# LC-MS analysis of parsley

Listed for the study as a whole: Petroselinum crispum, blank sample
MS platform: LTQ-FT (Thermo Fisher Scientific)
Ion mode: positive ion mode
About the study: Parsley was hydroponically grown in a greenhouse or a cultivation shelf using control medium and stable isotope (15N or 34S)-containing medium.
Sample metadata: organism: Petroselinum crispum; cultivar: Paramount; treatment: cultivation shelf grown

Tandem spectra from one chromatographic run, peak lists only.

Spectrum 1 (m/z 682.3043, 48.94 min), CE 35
"302.115","100"
"301.092","98"
"550.115","77"
"549.168","25"
"649.258","16"
"286.086","10"
"596.217","9"
"287.146","9"
"650.421","9"
"464.097","5"
"506.213","4"

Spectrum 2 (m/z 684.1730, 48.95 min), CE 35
"301.167","100"
"551.203","90"
"302.140","80"
"303.101","77"
"550.172","23"
"552.156","18"
"549.158","13"
"597.219","13"
"304.200","10"
"286.034","9"
"287.093","8"
"651.442","8"
"288.090","6"
"507.260","6"
"465.220","5"

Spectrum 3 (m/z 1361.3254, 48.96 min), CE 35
"680.857","100"
"718.468","98"
"1319.252","78"
"1330.658","66"
"492.947","44"
"873.841","38"
"813.018","29"
"1230.150","28"
"549.268","24"
"959.965","24"
"1219.001","22"
"1059.137","22"
"681.659","18"
"943.533","12"

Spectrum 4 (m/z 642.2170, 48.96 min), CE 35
"599.157","100"
"435.255","28"
"600.237","18"
"434.238","16"
"479.248","11"
"252.119","7"
"436.189","6"
"417.154","4"

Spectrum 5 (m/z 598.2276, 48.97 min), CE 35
"434.215","100"
"416.260","38"
"252.090","25"
"270.127","20"
"452.284","16"

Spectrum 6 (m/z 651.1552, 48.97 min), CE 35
"271.074","100"
"519.156","57"
"272.089","14"
"520.143","13"
"565.128","6"

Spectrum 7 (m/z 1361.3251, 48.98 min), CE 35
"978.990","100"
"1216.620","98"
"650.103","88"
"891.138","48"
"1330.097","37"
"1305.167","19"
"682.001","17"

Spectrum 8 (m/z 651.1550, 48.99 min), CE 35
"271.073","100"
"519.154","63"
"272.071","15"
"520.171","14"
"565.104","6"
"433.104","5"
"475.140","4"

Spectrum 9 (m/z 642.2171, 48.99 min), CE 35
"599.203","100"
"435.257","31"
"600.322","20"
"434.199","13"
"479.249","11"
"252.120","8"
"253.129","5"
"436.292","5"
"417.105","4"
"478.283","4"

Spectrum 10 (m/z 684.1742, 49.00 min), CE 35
"301.154","100"
"551.154","97"
"302.117","94"
"303.140","72"
"552.215","27"
"550.148","26"
"549.160","14"
"304.158","13"
"597.118","11"
"286.108","9"
"651.419","9"
"287.100","8"
"288.138","7"
"435.215","5"
"465.220","5"
"665.286","4"

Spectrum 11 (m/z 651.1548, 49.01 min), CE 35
"271.137","100"
"519.139","58"
"520.141","13"
"272.094","12"
"565.087","6"
"433.137","5"

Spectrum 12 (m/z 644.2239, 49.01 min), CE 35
"599.187","100"
"435.207","34"
"600.273","19"
"434.233","14"
"252.120","9"
"479.245","8"
"253.129","6"
"436.240","5"
"478.404","5"

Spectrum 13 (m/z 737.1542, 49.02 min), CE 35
"271.076","100"
"519.114","45"
"651.228","18"
"489.337","8"
"719.279","7"
"501.175","7"

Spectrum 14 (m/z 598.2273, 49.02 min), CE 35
"434.220","100"
"416.260","33"
"252.228","24"
"270.255","15"
"452.217","13"

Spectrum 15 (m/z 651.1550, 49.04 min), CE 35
"271.082","100"
"519.147","58"
"433.236","6"
"565.099","5"

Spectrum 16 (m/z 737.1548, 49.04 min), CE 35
"271.053","100"
"519.221","55"
"651.210","15"
"489.206","5"
"719.178","5"
"433.033","5"

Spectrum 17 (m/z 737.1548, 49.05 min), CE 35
"271.172","100"
"519.168","54"
"272.131","28"
"520.150","24"
"651.248","16"
"489.296","8"
"652.273","6"
"719.052","5"

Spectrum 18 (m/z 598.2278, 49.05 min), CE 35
"434.206","100"
"416.215","33"
"252.210","23"
"270.172","16"
"452.327","14"
"554.400","4"

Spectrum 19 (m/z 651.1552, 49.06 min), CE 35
"271.074","100"
"519.139","65"
"565.161","6"
"433.124","5"

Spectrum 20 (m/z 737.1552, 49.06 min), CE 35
"271.068","100"
"519.237","63"
"651.195","16"
"489.212","6"
"433.203","5"
"719.218","4"

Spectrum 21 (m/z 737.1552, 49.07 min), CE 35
"271.099","100"
"519.155","51"
"520.206","21"
"272.170","20"
"651.201","10"
"489.185","6"
"652.164","6"
"433.058","5"
"719.165","4"

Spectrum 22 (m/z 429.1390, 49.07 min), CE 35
"411.345","100"
"393.048","81"
"410.398","50"
"180.988","33"
"205.076","31"
"247.023","24"
"289.161","23"
"385.394","20"
"248.971","19"
"369.131","18"
"400.973","17"
"375.143","16"
"386.298","14"
"279.091","13"
"342.226","13"
"399.833","12"
"354.357","10"
"402.325","9"
"307.211","9"
"412.483","9"
"419.981","9"
"153.057","9"

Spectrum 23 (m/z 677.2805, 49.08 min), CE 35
"659.369","100"
"522.349","53"
"645.299","20"
"520.379","17"
"650.273","15"
"530.298","12"
"646.989","9"
"482.563","7"
"641.407","7"
"610.875","5"
"524.191","5"
"216.125","5"
"492.457","4"
"597.294","4"
"631.340","4"

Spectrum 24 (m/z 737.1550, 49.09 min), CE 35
"271.090","100"
"519.156","62"
"651.174","17"
"272.138","8"
"520.178","7"
"489.172","5"
"433.115","5"

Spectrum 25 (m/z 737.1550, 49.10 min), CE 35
"271.090","100"
"520.180","85"
"272.078","80"
"652.070","32"
"519.159","29"
"720.272","8"
"490.210","8"
"521.236","6"
"694.251","5"
"434.123","4"

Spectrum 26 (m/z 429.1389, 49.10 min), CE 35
"410.411","100"
"411.267","86"
"393.223","55"
"289.217","43"
"181.011","38"
"205.050","31"
"247.211","27"
"294.951","27"
"271.221","21"
"400.394","20"
"384.303","19"
"369.101","15"
"401.378","14"
"279.001","14"
"259.087","13"
"295.786","11"
"412.393","11"
"153.188","11"
"342.370","10"
"383.153","10"
"267.155","10"
"324.243","9"

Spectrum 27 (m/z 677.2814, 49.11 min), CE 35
"659.239","100"
"522.394","31"
"520.232","17"
"645.194","17"
"616.960","11"
"627.373","10"
"487.498","10"
"660.044","9"
"641.581","9"
"512.245","8"
"530.087","7"
"607.288","7"
"598.354","7"
"658.591","7"
"488.384","6"
"490.162","6"
"553.966","6"
"433.844","6"
"373.290","6"
"649.553","5"
"589.235","5"
"506.600","5"

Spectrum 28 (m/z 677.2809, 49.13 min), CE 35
"659.309","100"
"645.429","48"
"530.069","37"
"522.338","26"
"548.818","21"
"627.391","19"
"601.903","17"
"520.340","16"
"512.406","13"
"615.283","11"
"533.289","10"
"514.259","9"
"603.592","9"
"524.090","8"
"267.112","8"
"293.322","6"
"487.549","5"
"648.978","5"

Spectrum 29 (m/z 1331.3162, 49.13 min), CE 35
"1195.974","100"
"1143.596","60"
"1116.830","59"
"1298.346","42"
"748.734","39"
"1287.307","32"
"893.625","26"
"1091.150","25"
"1203.515","22"
"1269.550","14"

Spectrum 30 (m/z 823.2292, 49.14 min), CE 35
"519.170","100"
"805.291","68"
"271.043","57"
"557.185","9"
"433.287","7"
"313.208","5"
"779.464","5"
"269.164","5"
"790.300","4"
